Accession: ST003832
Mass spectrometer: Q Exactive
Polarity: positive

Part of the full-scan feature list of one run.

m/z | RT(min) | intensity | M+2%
904.590 | 1.44 | 2.4e6 | 16
627.534 | 1.44 | 1.2e6 | -
812.544 | 1.44 | 5.6e5 | -
838.559 | 1.44 | 5.5e5 | -
902.393 | 1.46 | 1.7e6 | 21
790.559 | 1.46 | 1.6e6 | 30
118.086 | 1.46 | 1.3e6 | -
87.399 | 1.46 | 9.7e5 | -
885.366 | 1.46 | 9.7e5 | -
869.371 | 1.46 | 8.3e5 | 20
90.066 | 1.46 | 7.0e5 | -
887.563 | 1.46 | 5.8e5 | 21
766.536 | 1.49 | 2.2e6 | -
724.526 | 1.49 | 2.1e6 | 14
750.540 | 1.49 | 1.3e6 | -
89.842 | 1.49 | 1.2e6 | -
449.337 | 1.49 | 9.9e5 | -
860.612 | 1.49 | 8.8e5 | -
760.583 | 1.51 | 4.3e7 | 13
786.599 | 1.51 | 2.9e7 | -
808.583 | 1.51 | 2.3e7 | -
810.598 | 1.51 | 2.2e7 | 20
782.568 | 1.51 | 1.9e7 | -
758.568 | 1.51 | 1.7e7 | -
391.284 | 1.51 | 9.4e6 | -
768.588 | 1.51 | 6.8e6 | 17
794.604 | 1.51 | 5.4e6 | -
806.568 | 1.51 | 4.5e6 | -
768.551 | 1.51 | 4.5e6 | 18
832.584 | 1.51 | 4.0e6 | -
834.599 | 1.51 | 3.7e6 | -
796.619 | 1.51 | 3.7e6 | 18
836.613 | 1.51 | 3.6e6 | -
766.573 | 1.51 | 3.4e6 | -
780.553 | 1.51 | 3.3e6 | -
772.583 | 1.51 | 2.6e6 | -
830.568 | 1.51 | 2.2e6 | -
384.772 | 1.51 | 2.1e6 | -
752.556 | 1.51 | 2.0e6 | 19
856.583 | 1.51 | 2.0e6 | -
792.589 | 1.51 | 2.0e6 | -
149.023 | 1.51 | 1.9e6 | -
744.589 | 1.51 | 1.8e6 | -
744.553 | 1.51 | 1.8e6 | -
774.598 | 1.51 | 1.7e6 | 9
858.598 | 1.51 | 1.6e6 | -
854.567 | 1.51 | 1.4e6 | -
796.582 | 1.51 | 1.2e6 | -
794.567 | 1.51 | 1.1e6 | -
716.558 | 1.51 | 1.0e6 | -
90.066 | 1.51 | 9.7e5 | -
772.619 | 1.51 | 8.2e5 | -
804.552 | 1.51 | 7.4e5 | -
780.588 | 1.51 | 5.7e5 | -
822.600 | 1.51 | 5.4e5 | -
798.596 | 1.51 | 5.1e5 | -
732.553 | 1.54 | 1.9e7 | 22
784.582 | 1.54 | 8.0e6 | -
746.568 | 1.54 | 3.4e6 | 14
746.605 | 1.54 | 3.2e6 | 16
718.573 | 1.54 | 2.8e6 | 23
84.508 | 1.54 | 2.3e6 | -
756.552 | 1.54 | 2.1e6 | -
87.399 | 1.54 | 1.5e6 | -
754.536 | 1.54 | 1.2e6 | -
84.620 | 1.54 | 1.1e6 | -
718.537 | 1.54 | 1.0e6 | -
86.951 | 1.54 | 9.9e5 | -
81.394 | 1.54 | 9.9e5 | -
84.284 | 1.54 | 8.6e5 | -
705.525 | 1.54 | 7.5e5 | -
87.510 | 1.54 | 7.4e5 | -
89.953 | 1.54 | 5.7e5 | -
720.551 | 1.54 | 5.5e5 | -
706.537 | 1.56 | 3.6e6 | 11
730.537 | 1.56 | 2.9e6 | -
184.073 | 1.56 | 1.3e6 | -
256.850 | 1.56 | 1.1e6 | -
393.285 | 1.61 | 1.2e7 | 3
352.160 | 1.61 | 8.7e5 | -
797.586 | 1.61 | 6.0e5 | -
78.174 | 1.61 | 5.8e5 | -
719.540 | 1.61 | 5.2e5 | -
703.573 | 1.64 | 9.8e6 | -
376.259 | 1.64 | 4.0e6 | 3
704.523 | 1.64 | 1.7e6 | -
745.593 | 1.64 | 8.2e5 | -
862.625 | 1.64 | 6.8e5 | -
675.542 | 1.64 | 5.7e5 | -
702.564 | 1.64 | 5.1e5 | -
434.312 | 1.69 | 2.4e6 | -
704.577 | 1.72 | 4.1e6 | 6
243.183 | 1.72 | 2.2e6 | -
701.557 | 1.72 | 1.3e6 | -
524.371 | 1.72 | 1.2e6 | -
122.096 | 1.72 | 6.0e5 | -
496.340 | 1.87 | 6.6e5 | -
335.106 | 2.17 | 2.6e6 | 5
226.180 | 2.17 | 1.5e6 | -
244.191 | 2.17 | 1.0e6 | -
176.071 | 2.17 | 7.2e5 | -
160.043 | 2.20 | 1.7e6 | 6
157.135 | 2.35 | 8.3e5 | -
251.175 | 2.35 | 5.9e5 | -
310.248 | 2.35 | 5.2e5 | -
523.205 | 2.35 | 5.1e5 | -
424.125 | 2.37 | 3.0e6 | 4
440.120 | 2.37 | 2.9e6 | -
423.129 | 2.37 | 6.8e5 | -
439.124 | 2.37 | 6.5e5 | -
429.080 | 2.40 | 9.3e5 | -
601.237 | 2.42 | 9.5e5 | -
239.149 | 2.42 | 6.2e5 | -
195.123 | 2.47 | 2.2e6 | -
199.071 | 2.50 | 9.8e5 | -
470.131 | 2.60 | 9.6e6 | -
502.157 | 2.60 | 3.0e6 | 5
507.113 | 2.60 | 9.3e5 | 5
519.184 | 2.60 | 9.0e5 | -
452.120 | 2.60 | 5.8e5 | -
469.134 | 2.63 | 2.4e6 | -
521.084 | 2.63 | 1.8e6 | 8
501.161 | 2.63 | 7.6e5 | -
468.115 | 2.73 | 5.8e5 | -
471.134 | 2.75 | 1.6e6 | -
127.050 | 2.78 | 1.4e6 | -
170.045 | 2.80 | 5.2e6 | -
188.055 | 2.80 | 3.8e6 | -
171.076 | 2.80 | 3.3e6 | -
475.086 | 2.80 | 2.1e6 | -
529.095 | 2.80 | 1.3e6 | 5
206.066 | 2.80 | 1.1e6 | -
228.048 | 2.80 | 8.4e5 | -
151.097 | 2.80 | 7.7e5 | -
90.055 | 2.88 | 7.2e5 | -
155.082 | 2.88 | 5.1e5 | -
442.136 | 2.90 | 4.0e6 | 4
410.109 | 2.90 | 2.8e6 | 4
134.081 | 2.90 | 1.0e6 | -
441.139 | 2.90 | 9.5e5 | -
123.055 | 2.90 | 9.4e5 | -
447.091 | 2.90 | 8.5e5 | -
409.113 | 2.90 | 6.9e5 | -
157.061 | 2.90 | 6.2e5 | -
304.299 | 2.90 | 5.6e5 | -
144.982 | 2.98 | 8.8e5 | -
346.076 | 2.98 | 5.4e5 | -
192.087 | 3.00 | 3.2e6 | -
234.097 | 3.08 | 5.2e5 | -
272.060 | 3.13 | 1.3e6 | -
430.098 | 3.13 | 1.3e6 | -
381.131 | 3.13 | 9.4e5 | -
346.093 | 3.13 | 5.8e5 | -
484.163 | 3.16 | 6.0e5 | -
429.102 | 3.16 | 6.0e5 | -
326.125 | 3.18 | 2.1e7 | 2
325.129 | 3.18 | 5.1e6 | -
309.098 | 3.18 | 2.9e6 | -
331.080 | 3.18 | 7.9e5 | -
308.102 | 3.21 | 7.1e5 | -
367.151 | 3.21 | 5.7e5 | -
289.091 | 3.23 | 2.5e6 | 42
288.119 | 3.23 | 1.8e6 | -
127.039 | 3.23 | 1.3e6 | -
187.071 | 3.23 | 1.3e6 | -
201.087 | 3.23 | 1.1e6 | -
311.073 | 3.23 | 7.9e5 | -
398.109 | 3.23 | 6.8e5 | -
343.130 | 3.23 | 5.9e5 | -
169.061 | 3.26 | 1.2e6 | -
354.120 | 3.28 | 6.0e6 | 3
353.123 | 3.28 | 1.6e6 | -
167.082 | 3.28 | 6.4e5 | -
185.092 | 3.31 | 1.2e7 | -
359.075 | 3.31 | 7.5e5 | -
205.082 | 3.31 | 6.4e5 | -
319.083 | 3.31 | 5.5e5 | -
113.071 | 3.33 | 1.2e7 | -
95.060 | 3.33 | 5.6e5 | -
170.081 | 3.36 | 2.3e6 | -
127.087 | 3.41 | 6.2e5 | -
232.154 | 3.46 | 6.3e5 | -
338.125 | 3.66 | 6.4e5 | -
180.095 | 3.81 | 6.2e5 | -
180.078 | 3.81 | 5.9e5 | -
180.087 | 3.86 | 6.8e7 | -
157.097 | 3.88 | 3.7e6 | -
162.076 | 3.88 | 9.7e5 | -
130.050 | 3.96 | 9.4e5 | -
136.062 | 3.96 | 6.8e5 | -
143.082 | 4.03 | 2.1e7 | -
125.071 | 4.03 | 1.3e6 | -
438.104 | 4.06 | 2.5e6 | -
488.142 | 4.08 | 1.1e7 | 5
456.115 | 4.08 | 6.7e6 | 4
217.082 | 4.08 | 3.8e6 | -
487.145 | 4.08 | 2.6e6 | -
493.097 | 4.08 | 1.8e6 | -
381.118 | 4.08 | 1.7e6 | -
455.119 | 4.08 | 1.6e6 | -
335.106 | 4.08 | 1.3e6 | 6
199.071 | 4.08 | 1.1e6 | -
383.118 | 4.08 | 9.8e5 | -
387.070 | 4.08 | 8.5e5 | -
461.070 | 4.08 | 5.6e5 | -
382.114 | 4.15 | 7.0e6 | -
437.108 | 4.15 | 6.3e5 | -
505.168 | 4.15 | 5.9e5 | -
257.077 | 4.18 | 5.5e5 | -
117.085 | 4.23 | 5.0e6 | -
426.104 | 4.23 | 2.3e6 | -
240.071 | 4.23 | 2.3e6 | -
425.108 | 4.23 | 6.2e5 | -
205.034 | 4.23 | 5.3e5 | -
289.055 | 4.30 | 7.8e6 | 2
470.095 | 4.30 | 6.2e6 | 4
469.098 | 4.35 | 1.6e6 | -
424.125 | 4.35 | 9.9e5 | -
733.556 | 4.35 | 8.4e5 | -
475.050 | 4.35 | 8.0e5 | -
440.120 | 4.35 | 7.5e5 | -
410.109 | 4.38 | 2.5e6 | -
398.109 | 4.38 | 1.9e6 | -
808.584 | 4.38 | 1.8e6 | -
782.568 | 4.38 | 1.4e6 | -
201.087 | 4.38 | 1.3e6 | -
409.113 | 4.38 | 6.7e5 | -
759.571 | 4.40 | 6.8e5 | -
166.086 | 4.43 | 2.2e7 | -
220.118 | 4.43 | 2.3e6 | -
454.134 | 4.43 | 7.1e5 | -
628.210 | 4.43 | 6.4e5 | -
646.220 | 4.43 | 6.3e5 | -
397.113 | 4.43 | 5.3e5 | -
628.173 | 4.45 | 1.2e6 | -
464.161 | 4.45 | 1.2e6 | -
618.146 | 4.45 | 6.3e5 | -
176.113 | 4.50 | 4.2e7 | -
166.086 | 4.50 | 2.3e7 | -
129.105 | 4.50 | 1.8e7 | -
120.081 | 4.50 | 7.5e6 | -
172.106 | 4.50 | 1.8e6 | -
586.200 | 4.50 | 1.1e6 | -
576.173 | 4.50 | 6.1e5 | -
175.110 | 4.52 | 3.7e6 | -
128.101 | 4.52 | 1.4e6 | -
126.101 | 4.52 | 8.9e5 | -
148.060 | 4.60 | 2.6e6 | -
427.124 | 4.62 | 1.8e6 | -
245.026 | 4.62 | 7.8e5 | -
429.123 | 4.67 | 1.1e6 | -
428.120 | 4.75 | 7.3e6 | -
206.066 | 4.75 | 2.0e6 | -
132.102 | 4.85 | 1.8e6 | -
139.119 | 4.87 | 1.5e6 | -
148.060 | 4.90 | 3.1e6 | -
120.066 | 4.90 | 1.1e6 | -
433.075 | 4.92 | 2.0e6 | 6
247.092 | 4.97 | 1.0e6 | -
173.092 | 5.00 | 2.5e7 | 1
132.102 | 5.00 | 1.4e7 | -
139.119 | 5.00 | 9.0e6 | -
148.061 | 5.00 | 2.4e6 | -
155.082 | 5.00 | 8.4e5 | -
132.102 | 5.12 | 1.9e7 | -
139.119 | 5.12 | 1.3e7 | -
542.189 | 5.12 | 2.2e6 | 5
129.066 | 5.12 | 1.7e6 | -
111.055 | 5.12 | 1.5e6 | -
524.178 | 5.12 | 1.1e6 | -
584.199 | 5.12 | 9.5e5 | -
549.206 | 5.12 | 9.4e5 | -
124.087 | 5.12 | 7.7e5 | -
531.195 | 5.12 | 5.2e5 | -
308.097 | 5.15 | 7.0e5 | -
148.061 | 5.20 | 1.9e6 | -
139.119 | 5.22 | 1.3e7 | -
139.119 | 5.42 | 1.2e7 | -
132.102 | 5.50 | 1.8e7 | -
204.123 | 5.50 | 1.4e6 | -
86.096 | 5.55 | 5.2e6 | -
132.102 | 5.60 | 2.2e7 | -
120.066 | 5.60 | 2.2e6 | -
139.119 | 5.62 | 1.5e7 | -
120.066 | 5.67 | 3.5e6 | -
304.150 | 5.67 | 2.5e6 | -
311.167 | 5.67 | 1.2e6 | -
263.076 | 5.67 | 1.1e6 | -
162.076 | 5.70 | 1.7e6 | -
102.055 | 5.72 | 2.3e6 | -
156.072 | 5.72 | 2.2e6 | -
132.102 | 5.75 | 2.5e7 | -
139.119 | 5.75 | 1.7e7 | 1
86.096 | 5.75 | 6.3e6 | -
133.105 | 5.75 | 1.7e6 | -
138.116 | 5.75 | 8.1e5 | -
92.110 | 5.77 | 3.3e6 | -
150.058 | 5.77 | 1.7e6 | -
120.066 | 5.82 | 7.8e6 | -
173.056 | 5.85 | 4.2e6 | -
231.109 | 5.92 | 7.4e5 | -
192.050 | 5.92 | 6.5e5 | -
277.102 | 5.92 | 6.4e5 | -
131.082 | 5.92 | 5.8e5 | -
224.076 | 5.92 | 5.3e5 | -
292.113 | 5.94 | 2.4e6 | -
118.086 | 5.94 | 2.1e6 | -
205.082 | 5.94 | 9.5e5 | -
100.112 | 5.94 | 8.2e5 | -
104.071 | 5.94 | 6.5e5 | -
83.060 | 5.94 | 5.9e5 | -
328.120 | 5.97 | 6.1e5 | -
188.071 | 5.99 | 2.9e6 | -
205.097 | 6.02 | 3.0e6 | -
155.069 | 6.04 | 7.9e5 | -
199.108 | 6.04 | 5.8e5 | -
156.072 | 6.07 | 1.8e7 | -
120.066 | 6.07 | 1.5e7 | 1
150.058 | 6.07 | 7.2e6 | 5
133.032 | 6.07 | 3.0e6 | 5
138.076 | 6.07 | 1.3e6 | -
530.152 | 6.07 | 9.3e5 | -
158.068 | 6.07 | 8.3e5 | -
109.063 | 6.07 | 7.6e5 | -
216.134 | 6.07 | 7.5e5 | -
203.103 | 6.09 | 2.9e7 | 1
138.049 | 6.09 | 4.9e6 | -
233.077 | 6.09 | 7.3e5 | -
103.058 | 6.09 | 7.2e5 | -
512.142 | 6.12 | 5.1e5 | -
102.055 | 6.19 | 1.5e7 | -
119.082 | 6.27 | 6.1e5 | -
132.102 | 6.29 | 3.1e6 | -
222.097 | 6.29 | 9.2e5 | -
159.076 | 6.32 | 1.5e6 | -
141.066 | 6.32 | 1.1e6 | -
132.102 | 6.57 | 3.1e6 | -
139.119 | 6.57 | 2.2e6 | -
178.123 | 6.57 | 6.1e5 | -
202.119 | 6.62 | 1.2e6 | -
102.128 | 6.67 | 7.4e5 | -
203.139 | 6.72 | 6.0e5 | -
158.154 | 6.72 | 5.5e5 | -
173.056 | 6.74 | 2.1e6 | -
307.113 | 6.74 | 1.9e6 | -
195.038 | 6.74 | 5.9e5 | -
132.102 | 6.77 | 2.9e6 | -
139.119 | 6.77 | 2.1e6 | -
292.113 | 6.77 | 1.1e6 | -
231.109 | 6.77 | 6.0e5 | 5
124.100 | 6.92 | 3.4e6 | -
118.086 | 6.97 | 4.7e6 | -
77.091 | 6.97 | 8.9e5 | -
230.186 | 7.00 | 1.3e6 | -
122.084 | 7.05 | 1.3e7 | -
88.112 | 7.07 | 1.5e6 | -
116.067 | 7.07 | 5.4e5 | -
205.118 | 7.10 | 8.1e5 | -
171.149 | 7.10 | 8.0e5 | -
165.051 | 7.12 | 7.1e5 | 15
241.154 | 7.12 | 6.4e5 | -
116.071 | 7.17 | 7.2e7 | -
122.084 | 7.17 | 1.6e7 | -
70.065 | 7.17 | 1.6e6 | -
554.152 | 7.17 | 1.2e6 | -
479.081 | 7.17 | 1.2e6 | 5
75.076 | 7.17 | 8.0e5 | -
121.081 | 7.17 | 7.6e5 | -
170.129 | 7.17 | 7.4e5 | -
474.126 | 7.20 | 3.0e6 | 4
456.115 | 7.20 | 2.6e6 | 4
261.071 | 7.20 | 9.3e5 | -
438.104 | 7.20 | 9.0e5 | -
572.162 | 7.20 | 7.0e5 | -
473.129 | 7.20 | 6.7e5 | -
455.118 | 7.20 | 6.2e5 | -
687.225 | 7.20 | 5.5e5 | -
461.070 | 7.20 | 5.1e5 | -
271.092 | 7.22 | 6.7e5 | -
462.124 | 7.25 | 2.2e6 | 4
364.087 | 7.25 | 2.1e6 | -
396.094 | 7.25 | 1.7e6 | 3
347.060 | 7.25 | 1.2e6 | -
157.061 | 7.25 | 7.3e5 | -
405.113 | 7.25 | 7.1e5 | -
191.103 | 7.25 | 5.4e5 | -
194.048 | 7.27 | 8.3e5 | -
247.092 | 7.32 | 2.0e6 | -
234.097 | 7.32 | 1.3e6 | -
424.089 | 7.32 | 7.0e5 | -
441.103 | 7.32 | 6.4e5 | -
442.099 | 7.35 | 2.6e6 | 4
275.087 | 7.37 | 6.9e5 | -
447.055 | 7.37 | 5.8e5 | -
182.081 | 7.42 | 1.1e7 | -
165.055 | 7.42 | 2.6e6 | -
136.076 | 7.42 | 2.3e6 | -
130.068 | 7.42 | 9.1e5 | -
188.101 | 7.42 | 5.9e5 | -
192.108 | 7.45 | 1.7e7 | 1
